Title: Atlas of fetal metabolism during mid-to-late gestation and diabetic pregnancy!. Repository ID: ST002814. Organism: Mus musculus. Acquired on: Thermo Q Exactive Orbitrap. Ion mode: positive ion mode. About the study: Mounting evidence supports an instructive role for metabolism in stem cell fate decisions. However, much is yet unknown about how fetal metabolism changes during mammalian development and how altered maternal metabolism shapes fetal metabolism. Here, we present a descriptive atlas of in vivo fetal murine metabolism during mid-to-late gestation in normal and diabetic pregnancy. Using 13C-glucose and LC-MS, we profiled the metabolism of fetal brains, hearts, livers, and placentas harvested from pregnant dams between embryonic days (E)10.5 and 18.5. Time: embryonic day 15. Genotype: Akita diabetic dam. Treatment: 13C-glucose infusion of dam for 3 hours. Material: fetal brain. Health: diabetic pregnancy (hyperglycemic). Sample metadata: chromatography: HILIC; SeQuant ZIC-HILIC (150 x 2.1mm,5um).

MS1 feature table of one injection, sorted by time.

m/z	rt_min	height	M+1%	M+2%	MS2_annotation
132.0606	7.30	8.2e6	5	-
132.1171	7.30	2.3e6	-	-
132.0974	7.30	2.1e6	-	-
132.0867	7.30	2.1e6	-	-
132.0843	7.30	1.7e6	-	-
522.1178	7.30	2.3e5	-	-
132.0761	7.35	1.0e9	5	-	C4H10N3O2+
263.1447	7.35	2.7e7	9	1	C8H19N6O4+
133.0732	7.35	1.1e7	5	-
133.0601	7.35	3.3e6	-	-
264.1416	7.35	4.3e5	-	-
72.0555	7.35	3.9e5	-	-
258.0740	7.35	2.6e5	-	-
132.0930	7.40	1.0e7	4	-
132.0721	7.40	4.9e6	-	-
132.0829	7.40	2.5e6	-	-
348.0682	7.40	2.4e6	12	-
132.0565	7.40	2.1e6	-	-
132.0543	7.40	1.7e6	-	-
114.0659	7.40	1.6e6	-	-
132.0873	7.40	1.4e6	-	-
789.1261	7.40	2.4e5	-	-
132.0588	7.46	7.4e6	-	-
664.1129	7.46	2.6e6	27	7
332.5599	7.46	8.7e5	25	-
230.0945	7.46	8.5e5	-	-
278.1444	7.46	5.8e5	-	-
217.1283	7.46	4.8e5	-	-
147.0945	7.46	4.8e5	-	-
235.0404	7.46	3.6e5	-	-
132.0911	7.51	4.8e6	9	-
110.0268	7.51	2.0e6	-	-
132.0885	7.51	8.1e5	-	-
343.1624	7.51	7.7e5	16	-
147.0557	7.51	7.0e5	-	-
198.0963	7.51	2.8e5	-	-
134.0632	7.51	2.5e5	-	-
129.0653	7.51	2.4e5	-	-
147.0756	7.56	7.5e7	8	4	Glutamine, C5H10N2O3 [M+H]+
130.0496	7.56	1.1e7	9	-
132.0363	7.56	1.8e6	-	-
293.1437	7.56	6.8e5	16	-	C10H21N4O6+
148.0727	7.56	6.5e5	-	-
190.1175	7.61	7.0e5	-	-
132.0652	7.61	5.9e5	-	-
147.0957	7.61	5.6e5	-	-
150.0658	7.61	5.2e5	-	-
147.0577	7.61	5.0e5	-	-
473.1174	7.61	4.0e5	-	-
84.0445	7.61	3.3e5	-	-
434.1414	7.61	2.5e5	-	-
308.0892	7.66	2.7e6	10	4
270.0627	7.66	3.5e5	-	-
146.0917	7.66	3.4e5	-	-
110.0711	7.66	2.9e5	-	-
358.1620	7.66	2.8e5	-	-
446.1843	7.71	1.2e6	23	-	C16H32NO13+
315.1414	7.71	6.8e5	-	-
278.1232	7.71	5.5e5	-	-
266.1219	7.71	4.9e5	-	-
151.0697	7.71	2.7e5	-	-
288.0731	7.76	7.3e6	14	5	C8H18NO8S+
105.0739	7.76	2.7e6	7	-
86.0602	7.76	2.3e6	7	-
294.0931	7.76	9.2e5	-	-
190.0699	7.76	6.9e5	-	-
291.0831	7.76	2.5e5	-	-
124.9986	7.76	2.3e5	-	-
104.0705	7.81	4.7e7	0	3
315.1566	7.81	1.9e6	15	3
184.0528	7.81	6.9e5	-	-
146.1168	7.81	6.3e5	-	-
435.1255	7.81	5.0e5	29	17
391.1360	7.81	2.9e5	-	-
148.0532	7.81	2.2e5	-	-
104.0705	7.86	4.6e7	0	3
216.0620	7.86	5.2e6	6	-
105.0738	7.86	3.6e6	5	3
87.0442	7.86	2.9e6	6	-
399.1271	7.86	1.3e6	12	-
184.0880	7.86	9.2e5	-	-
471.1383	7.86	8.8e5	20	7
184.0544	7.86	7.7e5	-	-
184.1375	7.86	6.4e5	-	-
184.0396	7.86	6.0e5	-	-
124.9991	7.86	3.8e5	-	-
148.0808	7.86	2.5e5	-	-
148.0597	7.90	4.3e7	14	10	C5H9NO4 [M+H]+
184.0459	7.90	3.5e6	6	-
184.0973	7.90	2.7e6	5	-
184.0810	7.90	2.2e6	-	-
184.1400	7.90	1.3e6	-	-
106.0497	7.90	1.2e6	9	-
184.1064	7.90	9.4e5	-	-
102.0549	7.90	3.9e5	-	-
367.0612	7.90	2.2e5	-	-
184.0724	7.95	4.2e8	6	1
367.1374	7.95	4.1e7	10	2	C10H29N2O8P2+
185.0699	7.95	1.5e6	-	-
76.0396	7.95	9.3e5	-	-
550.2024	7.95	4.4e5	-	-
104.0814	7.95	4.3e5	-	-
98.9836	7.95	3.6e5	-	-
148.0539	7.95	2.8e5	-	-
104.0603	7.95	2.6e5	-	-
395.1590	8.00	1.4e6	13	-
184.0564	8.00	6.6e5	-	-
427.1038	8.00	6.5e5	15	-
184.0913	8.00	5.5e5	-	-
339.1407	8.00	3.0e5	-	-
184.0823	8.05	1.8e6	-	-
184.0057	8.05	8.3e5	-	-
184.0849	8.05	6.4e5	-	-
184.0931	8.05	3.4e5	-	-
389.1195	8.05	3.1e5	-	-
162.0754	8.10	3.0e6	7	10
206.0544	8.10	8.1e5	-	-
359.1669	8.10	3.8e5	14	-
381.1012	8.10	3.3e5	-	-
144.0649	8.10	2.2e5	-	-
176.0547	8.15	9.9e6	7	-
134.0443	8.15	6.7e6	10	5	C4H7NO4 [M+H]+
176.1023	8.15	6.7e6	8	-
158.0441	8.15	1.3e6	6	-
118.0608	8.15	1.2e6	-	-
159.0757	8.15	1.0e6	10	-
184.0487	8.15	7.1e5	-	-
168.0430	8.15	3.8e5	-	-
399.1424	8.21	4.2e6	17	3	S-adenosyl-L-methionine, C15H22N6O5S [M+H]+
245.1118	8.21	3.5e5	15	-
198.0362	8.21	2.4e5	-	-
489.1121	8.26	3.8e6	17	3	Citicoline, C14H26N4O11P2 [M+H]+
245.0598	8.26	5.6e5	18	-
378.0679	8.26	2.2e5	-	-
173.0203	8.31	1.6e6	6	-
118.0609	8.31	1.2e6	-	-
262.0493	8.36	2.3e6	-	-
276.1175	8.36	5.2e5	16	-
310.1115	8.36	2.6e5	23	13
231.0964	8.41	6.8e5	10	-
395.1071	8.41	4.5e5	11	-
212.0423	8.47	1.1e7	5	1
423.0766	8.47	7.7e5	9	-
423.1286	8.47	5.4e5	11	-
325.0413	8.47	3.7e5	11	-
608.0857	8.52	2.0e6	22	7
625.1122	8.52	7.6e5	21	9
204.0857	8.52	5.1e5	7	-	C8H14NO5+
191.0654	8.52	3.9e5	9	-
192.0316	8.57	4.3e6	9	4
428.0345	8.57	2.9e6	11	3
353.0602	8.57	9.3e5	7	-
195.0417	8.57	4.1e5	-	-
146.0264	8.57	2.6e5	7	11
569.0529	8.62	2.7e5	17	-
325.0907	8.67	3.7e5	7	-
110.0711	8.67	3.0e5	7	-
241.0477	8.67	2.6e5	-	-
142.0258	8.73	1.8e7	0	1
156.0761	8.73	9.5e6	7	1	C6H9N3O2 [M+H]+
283.0440	8.73	3.0e6	5	2	C4H17N2O8P2+
424.0623	8.73	1.2e6	7	3
353.1123	8.73	9.1e5	10	5
565.0809	8.73	5.0e5	10	-
309.1639	8.73	4.9e5	19	7
143.0292	8.73	4.2e5	-	-
706.0994	8.73	2.2e5	-	-
164.0075	8.83	3.3e5	-	-
268.1013	8.88	2.8e5	12	-	C9H18NO8+
338.0745	8.93	3.5e5	9	-
324.0573	9.04	2.6e5	10	-
402.0540	9.04	2.2e5	16	8
203.0517	9.09	5.1e6	7	1
198.0964	9.09	2.2e6	7	-
447.0653	9.09	1.5e6	13	3
308.0894	9.09	1.1e6	-	-
383.1139	9.09	5.1e5	14	-
279.0461	9.09	2.8e5	-	-
212.0940	9.14	2.6e7	7	5	C7H18NO4S+
171.1121	9.14	1.7e6	-	-	C8H15N2O2+
244.0780	9.14	1.5e6	8	-
194.0838	9.14	5.6e5	-	-
243.0253	9.14	4.0e5	13	7
120.0653	9.14	3.7e5	4	-
261.0358	9.19	7.7e5	13	7
191.0654	9.19	4.7e5	7	-
283.0175	9.19	3.1e5	15	7
310.1116	9.25	9.1e5	26	17
273.0356	9.25	4.4e5	20	14
291.1284	9.35	5.0e5	18	7
337.1700	9.46	1.1e6	18	6
584.0860	9.46	9.8e5	26	12	Uridine diphosphate glucose, C15H24N2O17P2 [M+NH4]+
309.1640	9.46	7.1e5	18	6
405.0074	9.46	3.7e5	12	-
205.1539	9.51	2.3e5	10	-
508.0007	9.61	3.8e6	12	4
570.9961	9.61	1.1e6	26	15
529.9674	9.61	4.9e5	25	16
422.0338	9.61	4.6e5	10	-
239.1378	9.61	4.6e5	-	-	C12H19N2O3+
364.0632	9.61	3.2e5	12	-
278.0622	9.67	1.2e6	13	7
212.0900	9.67	3.5e5	-	-
243.0729	9.72	7.2e5	-	-
261.0357	9.72	7.1e5	13	7
242.6408	9.72	4.2e5	25	-
225.0148	9.72	3.6e5	13	6
375.1126	9.72	2.9e5	16	-
283.0175	9.72	2.3e5	13	7
175.1434	9.82	2.1e6	8	-	C8H19N2O2+
131.1174	9.87	2.8e5	11	9
305.0963	9.93	9.0e6	13	2
327.0782	9.93	1.6e6	13	2
631.1674	9.93	1.6e6	26	7	C22H32N4NaO16+
408.1592	9.93	1.1e6	17	4
148.0598	9.93	8.7e5	6	-
475.2012	9.93	2.6e5	22	-
343.0520	9.98	4.1e5	12	7
538.1651	9.98	3.5e5	20	-
613.1562	10.14	1.5e7	26	10
307.0817	10.14	8.0e6	27	-
308.0803	10.14	5.6e5	26	-
309.1639	10.14	5.2e5	14	3
104.1070	10.19	3.6e6	-	-	C5H14NO [M]+
635.1387	10.19	6.4e5	26	10
104.1070	10.25	6.5e6	-	-	C5H14NO [M]+
203.1494	10.30	3.1e6	8	-
263.0860	10.35	3.4e5	10	-
711.1229	10.35	2.9e5	28	18
105.1102	10.41	9.6e5	2	-
104.1069	10.46	1.7e7	0	-	C5H14NO [M]+
501.9997	10.69	4.5e5	13	5
444.0292	10.69	2.4e5	11	-
215.0151	10.75	1.5e6	16	10
210.0601	10.75	6.5e5	15	13
189.1590	11.03	2.6e6	9	-	C9H21N2O2+
191.1382	11.09	7.7e5	9	1
306.0915	11.09	2.3e5	11	-
133.0967	11.20	3.6e6	7	1
116.0704	11.20	9.1e5	7	1	C5H9NO2 [M+H]+
115.0864	11.20	3.2e5	6	-
189.1338	11.62	4.9e5	7	-	Targinine, C7H16N4O2 [M+H]+
179.1278	11.67	3.1e5	16	-
161.1277	11.73	3.7e6	8	-	N-Methyllysine, C7H16N2O2 [M+H]+
169.0940	12.31	9.1e5	-	-
191.0759	12.31	2.5e5	-	-
358.1987	12.37	2.2e6	14	4
293.2167	12.37	5.5e5	14	-
147.1121	12.42	2.8e7	0	-
148.1154	12.42	1.9e6	2	-
130.0858	12.42	1.7e6	8	-	C6H12NO2+
212.0901	12.42	2.9e5	-	-
147.1321	12.48	2.5e5	7	-
322.0752	12.53	1.3e7	12	3	C11H16NO10+
468.1801	12.53	4.1e6	20	4
665.1252	12.53	9.7e5	25	8
304.0646	12.53	4.8e5	11	-	C11H14NO9+
660.1696	12.53	3.7e5	24	10
344.0569	12.59	1.8e6	12	3	C11H15NNaO10+
555.1439	12.59	3.7e5	24	-
360.0307	12.59	3.2e5	14	-
425.1378	12.59	2.6e5	18	-
246.1800	12.64	2.4e6	11	-	C11H24N3O3+
251.1589	12.64	1.7e6	16	5	C10H23N2O5+
175.1437	12.92	2.5e5	7	-
175.1181	12.97	2.7e7	7	-	Arginine, C6H14N4O2 [M+H]+
176.1156	12.97	3.8e5	5	-
386.2046	12.97	3.3e5	13	-
197.1000	13.03	3.9e5	7	-	Arginine, C6H14N4O2 [M+Na]+
189.1337	13.60	4.5e6	8	-	Homoarginine, C7H16N4O2 [M+H]+
257.9315	13.89	2.9e5	-	-
234.0759	18.30	5.5e5	-	-
128.9529	18.36	3.5e6	1	1
168.9451	18.36	1.8e6	1	1
234.9165	18.36	7.2e5	2	1
296.9164	18.36	4.1e5	3	-
274.9086	18.36	3.6e5	3	1
318.8982	18.36	3.1e5	4	-
106.9714	18.36	2.4e5	-	-
184.9190	18.59	4.8e5	-	-
144.9267	18.65	1.9e6	1	7
94.9296	18.70	8.1e5	-	-
200.8929	18.70	4.0e5	-	-
176.8744	18.82	4.4e6	2	38
78.9559	18.82	5.4e5	-	-
160.9006	18.87	3.7e6	1	15
94.9297	18.87	3.1e6	-	-
176.8744	18.93	7.2e6	1	23
94.9296	18.93	3.4e6	-	-
138.9188	18.93	8.7e5	2	16
276.8300	18.93	6.3e5	3	28
216.8667	18.93	6.3e5	-	-
96.9277	18.93	5.2e5	-	-
232.8405	18.93	3.9e5	-	-
298.8118	18.93	3.6e5	-	-
260.8562	18.93	3.2e5	-	-
250.0496	18.99	1.8e6	7	8	C7H17KNO4S+
338.8300	18.99	3.5e5	4	29
376.7856	18.99	2.8e5	3	38
314.7856	18.99	2.4e5	-	-
144.9268	20.08	2.3e5	-	-
234.0759	22.85	7.1e5	7	-
276.1944	22.85	4.9e5	19	-	C17H26NO2+
228.1948	22.91	7.7e5	14	-	C13H26NO2+
313.1417	22.91	7.5e5	20	2
279.1576	22.91	3.1e5	21	-
338.3397	22.96	2.7e5	22	-	FA 22:1 amide, C22H43NO [M+H]+
237.1949	22.96	2.5e5	14	-
202.1792	23.13	6.0e5	11	-
274.2725	23.19	3.5e5	18	-
246.2415	23.19	2.5e5	14	-	C14H32NO2+
171.1483	25.47	3.5e5	-	-
